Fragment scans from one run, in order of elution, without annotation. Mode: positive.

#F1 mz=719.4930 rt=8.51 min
124.0238 (5) 139.1057 (4) 195.0050 (5) 196.0019 (4) 198.8672 (4) 244.8368 (4) 284.2620 (4) 310.8307 (4) 549.5021 (5) 576.5192 (6) 719.4961 (100)

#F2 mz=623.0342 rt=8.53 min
287.9489 (7) 290.9270 (5) 292.9206 (5) 331.9514 (10) 333.9447 (6) 351.9589 (6) 353.9545 (5) 371.9674 (6) 393.9706 (20) 395.9667 (6) 413.9765 (10) 415.9752 (15) 455.9845 (19) 457.9830 (5) 475.9929 (17) 477.9884 (41) 478.9960 (5) 540.0052 (94) 541.0070 (11) 558.0153 (24) 559.0190 (5) 623.0320 (100)

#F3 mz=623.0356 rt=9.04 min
125.9907 (4) 289.9442 (5) 290.9321 (6) 291.9393 (5) 331.9557 (9) 351.9590 (14) 373.9658 (6) 393.9708 (26) 395.9644 (5) 413.9851 (10) 415.9735 (16) 416.9603 (5) 455.9864 (20) 456.9864 (4) 457.9878 (4) 475.9938 (19) 477.9892 (41) 478.9849 (5) 540.0071 (100) 541.0070 (12) 558.0181 (34) 623.0319 (96)

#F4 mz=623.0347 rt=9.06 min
125.9920 (5) 248.9782 (5) 289.9426 (4) 329.9573 (4) 331.9565 (5) 333.9530 (5) 351.9610 (4) 353.9549 (7) 373.9651 (4) 393.9692 (19) 413.9782 (12) 415.9738 (18) 455.9880 (12) 457.9809 (9) 475.9938 (19) 477.9875 (36) 478.9941 (4) 540.0066 (95) 541.0074 (13) 542.0176 (4) 558.0153 (33) 623.0327 (100)

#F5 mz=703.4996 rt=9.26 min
194.9993 (18) 220.2067 (6) 313.2686 (13) 404.7295 (8) 658.1194 (6) 703.5036 (100)

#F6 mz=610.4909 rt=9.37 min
172.0358 (5) 176.0690 (5) 185.8873 (4) 252.2883 (5) 268.9464 (5) 299.0728 (4) 311.2962 (100) 312.2968 (19) 313.2977 (5) 334.2300 (4) 355.0845 (6) 426.9883 (4)

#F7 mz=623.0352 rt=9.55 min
125.9942 (4) 289.9422 (6) 329.9579 (4) 331.9543 (15) 351.9603 (8) 353.9621 (7) 371.9633 (4) 373.9664 (5) 393.9724 (21) 395.9645 (5) 411.9833 (5) 413.9765 (17) 415.9728 (15) 455.9902 (17) 457.9872 (6) 475.9968 (19) 477.9875 (38) 478.9907 (4) 540.0052 (100) 541.0074 (10) 558.0190 (28) 623.0327 (95)

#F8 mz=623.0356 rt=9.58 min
269.9366 (4) 289.9428 (4) 290.9257 (6) 331.9546 (12) 351.9608 (4) 373.9673 (4) 393.9704 (17) 395.9708 (5) 413.9764 (11) 415.9720 (13) 455.9869 (18) 457.9834 (10) 475.9910 (18) 477.9917 (41) 540.0071 (100) 541.0084 (11) 558.0173 (32) 623.0334 (87)

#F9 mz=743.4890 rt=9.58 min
80.9476 (7) 195.0017 (100) 200.9541 (6) 203.0158 (6) 417.0212 (7) 489.2695 (6) 508.9500 (6) 549.4870 (11) 600.4867 (6) 603.5660 (8) 697.4680 (10)

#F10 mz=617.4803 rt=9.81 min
118.0034 (18) 320.8259 (17) 351.9658 (39) 393.9724 (18) 402.0872 (18) 416.9402 (22) 477.9899 (42) 540.0027 (62) 559.5077 (100)

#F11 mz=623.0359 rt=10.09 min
289.9419 (7) 290.9296 (5) 291.9341 (5) 331.9549 (9) 351.9602 (8) 353.9546 (5) 354.9444 (5) 373.9661 (4) 393.9703 (23) 413.9738 (15) 415.9724 (16) 455.9868 (17) 457.9839 (8) 475.9948 (22) 477.9878 (40) 478.9947 (5) 540.0057 (100) 541.0052 (11) 558.0151 (28) 623.0322 (94)

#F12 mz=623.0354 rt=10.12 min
289.9434 (4) 290.9282 (5) 291.9366 (4) 331.9542 (10) 351.9604 (8) 353.9546 (4) 393.9706 (18) 395.9656 (4) 413.9768 (11) 415.9731 (12) 455.9875 (18) 457.9833 (7) 475.9948 (19) 477.9907 (36) 478.9865 (5) 540.0064 (98) 541.0134 (13) 558.0167 (32) 559.0256 (4) 623.0322 (100)

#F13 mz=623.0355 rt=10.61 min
289.9435 (6) 331.9547 (8) 351.9597 (6) 353.9511 (6) 393.9713 (21) 395.9647 (5) 413.9765 (12) 415.9695 (12) 455.9869 (18) 457.9840 (6) 475.9907 (21) 477.9889 (34) 540.0062 (100) 541.0059 (11) 558.0159 (33) 559.0170 (5) 623.0312 (98)

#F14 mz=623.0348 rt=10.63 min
291.9378 (6) 331.9536 (9) 351.9614 (8) 393.9701 (23) 413.9784 (11) 415.9729 (15) 455.9900 (18) 457.9810 (7) 475.9955 (22) 477.9889 (39) 478.9882 (4) 540.0057 (93) 541.0084 (11) 558.0166 (32) 623.0314 (100)

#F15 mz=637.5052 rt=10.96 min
83.0877 (2) 325.2368 (20) 326.2401 (2) 333.3133 (2) 335.2526 (6) 545.4528 (3) 637.4998 (100)

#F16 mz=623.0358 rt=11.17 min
125.9929 (4) 287.9494 (5) 289.9431 (6) 291.9409 (5) 309.9530 (4) 331.9536 (8) 351.9590 (8) 353.9572 (4) 373.9631 (6) 393.9723 (22) 413.9765 (12) 415.9726 (16) 416.9683 (4) 455.9853 (19) 457.9842 (7) 475.9948 (19) 477.9893 (40) 478.9839 (7) 540.0070 (90) 541.0089 (12) 558.0184 (29) 623.0313 (100)

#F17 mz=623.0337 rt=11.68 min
124.9898 (11) 125.9939 (10) 182.9722 (9) 269.9352 (11) 285.9514 (11) 286.0458 (11) 289.9374 (13) 291.9388 (14) 297.9483 (10) 371.9734 (12) 393.9749 (23) 413.9715 (24) 415.9710 (14) 455.9904 (22) 456.9906 (12) 475.9917 (24) 477.9829 (34) 540.0045 (92) 540.9990 (22) 558.0210 (46) 559.0137 (10) 623.0358 (100)

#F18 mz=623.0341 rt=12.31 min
158.9630 (36) 176.0640 (50) 187.0024 (28) 216.9141 (32) 284.9876 (59) 477.9855 (35) 540.0031 (100) 623.0290 (78)

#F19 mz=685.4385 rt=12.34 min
135.0030 (4) 148.1227 (5) 162.0484 (5) 259.0130 (4) 325.0739 (5) 422.9879 (4) 496.2649 (6) 685.4329 (100)

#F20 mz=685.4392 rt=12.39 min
176.0669 (2) 210.0448 (1) 314.0260 (1) 533.2163 (1) 685.4317 (100)

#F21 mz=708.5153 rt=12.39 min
176.0638 (5) 230.0143 (4) 369.0069 (5) 439.2077 (8) 440.1975 (5) 495.2632 (63) 496.2707 (27) 497.2785 (5) 501.9856 (4) 551.3281 (92) 552.3298 (31) 553.3396 (7) 607.3914 (100) 607.4801 (4) 608.3925 (56) 609.3959 (10) 610.3954 (5) 663.4507 (52) 664.4545 (19) 665.4520 (8) 706.5237 (4)

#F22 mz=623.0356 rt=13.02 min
158.9640 (63) 226.9554 (33) 263.9477 (28) 311.2698 (29) 334.9330 (29) 475.9878 (26) 477.9866 (59) 479.0196 (25) 480.0017 (26) 540.0043 (70) 602.0217 (30) 623.0389 (100)

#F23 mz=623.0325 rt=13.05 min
226.9614 (24) 248.9788 (22) 277.0729 (23) 297.0278 (29) 324.1298 (23) 333.9615 (32) 351.0062 (19) 413.9730 (28) 475.9891 (53) 477.9781 (41) 478.9956 (19) 540.0013 (61) 558.0222 (30) 623.0391 (100)

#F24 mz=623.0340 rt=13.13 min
86.0417 (12) 125.9904 (18) 158.9621 (27) 188.0116 (14) 206.9695 (11) 226.9564 (13) 268.9851 (10) 289.9199 (12) 331.9571 (10) 333.9512 (11) 351.9629 (10) 393.9660 (31) 395.9701 (14) 413.9819 (19) 455.9853 (19) 475.9818 (30) 477.9853 (57) 540.0107 (100) 541.0194 (11) 558.0215 (39) 559.0376 (9) 623.0306 (78)

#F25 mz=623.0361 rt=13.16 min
105.9897 (7) 289.9456 (7) 291.9356 (10) 310.9986 (7) 331.9549 (19) 351.9628 (9) 352.0265 (7) 354.9336 (8) 393.9682 (15) 413.9782 (14) 414.9671 (11) 415.9796 (8) 455.9885 (18) 456.9891 (9) 469.1980 (8) 475.9926 (10) 477.9860 (57) 479.0025 (9) 540.0023 (100) 540.9902 (12) 558.0240 (26) 623.0339 (100)

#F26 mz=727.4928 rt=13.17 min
111.1169 (5) 120.9638 (7) 137.1316 (6) 138.1389 (5) 158.9597 (5) 164.0076 (22) 176.9923 (7) 195.0032 (100) 216.9378 (6) 226.9530 (8) 242.8266 (5) 276.8857 (6) 284.9097 (7) 342.7765 (7) 397.2112 (7) 449.8469 (5) 534.4686 (5) 534.5153 (5) 563.5044 (15) 585.4797 (6) 724.4595 (8) 727.4871 (7)

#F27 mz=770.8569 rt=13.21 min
158.9638 (9) 195.0014 (12) 197.0096 (2) 198.9795 (2) 226.9509 (100) 227.9560 (5) 228.9587 (2) 289.9030 (2) 294.9378 (8) 306.9001 (3) 362.0048 (2) 362.9271 (44) 425.8791 (3) 430.9144 (21) 498.8934 (6) 566.8936 (4) 635.8747 (2) 724.8624 (2)

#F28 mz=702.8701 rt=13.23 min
155.1111 (2) 158.9636 (16) 226.9514 (100) 227.9562 (5) 228.9582 (4) 242.9336 (2) 294.9408 (12) 354.8828 (2) 362.9268 (21) 363.9280 (1) 364.9332 (2) 427.8789 (2) 430.9137 (11) 431.9111 (2) 498.8196 (2) 498.9012 (2) 563.5020 (2)

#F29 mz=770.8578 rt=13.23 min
158.9639 (12) 195.0035 (11) 200.9464 (2) 216.9368 (2) 226.9514 (100) 227.9532 (4) 294.9400 (8) 362.9268 (29) 363.9459 (3) 364.9293 (2) 430.9115 (23) 498.9017 (5) 566.8772 (2)

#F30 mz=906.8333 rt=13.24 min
226.9506 (100) 294.9395 (10) 359.8965 (5) 362.9258 (47) 363.9262 (6) 430.9102 (68) 431.9218 (7) 432.9576 (5) 498.9016 (25) 566.8738 (22) 634.8840 (4) 702.8521 (6) 770.8474 (11)

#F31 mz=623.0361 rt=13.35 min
204.9717 (6) 331.9539 (11) 349.9630 (4) 351.9589 (5) 353.9507 (5) 354.9562 (4) 391.9766 (6) 393.9699 (19) 395.9733 (5) 413.9746 (20) 415.9741 (17) 416.9624 (5) 455.9841 (17) 456.9800 (4) 457.9898 (8) 475.9930 (25) 477.9913 (37) 478.9844 (7) 540.0061 (83) 541.0090 (12) 558.0156 (29) 623.0303 (100)

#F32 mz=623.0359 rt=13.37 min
269.9360 (5) 291.9392 (6) 331.9542 (9) 333.9535 (5) 351.9581 (8) 353.9535 (6) 371.9760 (4) 393.9703 (24) 395.9710 (5) 413.9817 (11) 415.9745 (9) 455.9868 (22) 456.9857 (4) 457.9821 (7) 475.9871 (22) 477.9875 (38) 540.0060 (95) 541.0141 (9) 558.0171 (37) 623.0319 (100)

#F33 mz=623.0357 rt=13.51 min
125.9926 (4) 287.9483 (4) 289.9421 (5) 291.9401 (4) 329.9578 (5) 331.9537 (8) 351.9615 (8) 353.9520 (4) 373.9619 (5) 393.9706 (20) 413.9761 (11) 415.9739 (13) 455.9858 (14) 457.9841 (6) 475.9916 (15) 477.9894 (37) 478.9866 (5) 540.0068 (92) 541.0097 (9) 558.0167 (24) 559.0136 (4) 623.0305 (100)

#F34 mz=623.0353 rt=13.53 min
125.9913 (6) 289.9426 (9) 291.9388 (5) 331.9514 (12) 351.9612 (8) 353.9544 (6) 373.9641 (5) 393.9705 (17) 395.9664 (5) 411.9821 (5) 413.9756 (16) 415.9737 (14) 455.9880 (20) 457.9803 (7) 475.9934 (21) 477.9902 (42) 478.9832 (5) 540.0055 (100) 541.0084 (12) 558.0186 (28) 559.0199 (4) 623.0308 (92)

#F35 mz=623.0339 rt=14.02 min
287.9499 (5) 289.9455 (7) 291.9402 (5) 309.9534 (4) 331.9552 (11) 333.9490 (4) 349.9709 (4) 351.9618 (7) 353.9579 (5) 393.9721 (18) 395.9688 (5) 413.9780 (12) 415.9747 (16) 455.9884 (20) 457.9858 (7) 475.9951 (23) 477.9923 (39) 478.9895 (4) 540.0082 (100) 541.0101 (11) 558.0191 (33) 623.0339 (96)

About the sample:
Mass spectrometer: maXis
Setting: bioreactor
Treatment: Cholic acid
Time: 24 h
Project: Bile Acid Bioreactor Samples
Tags: Bile Acids
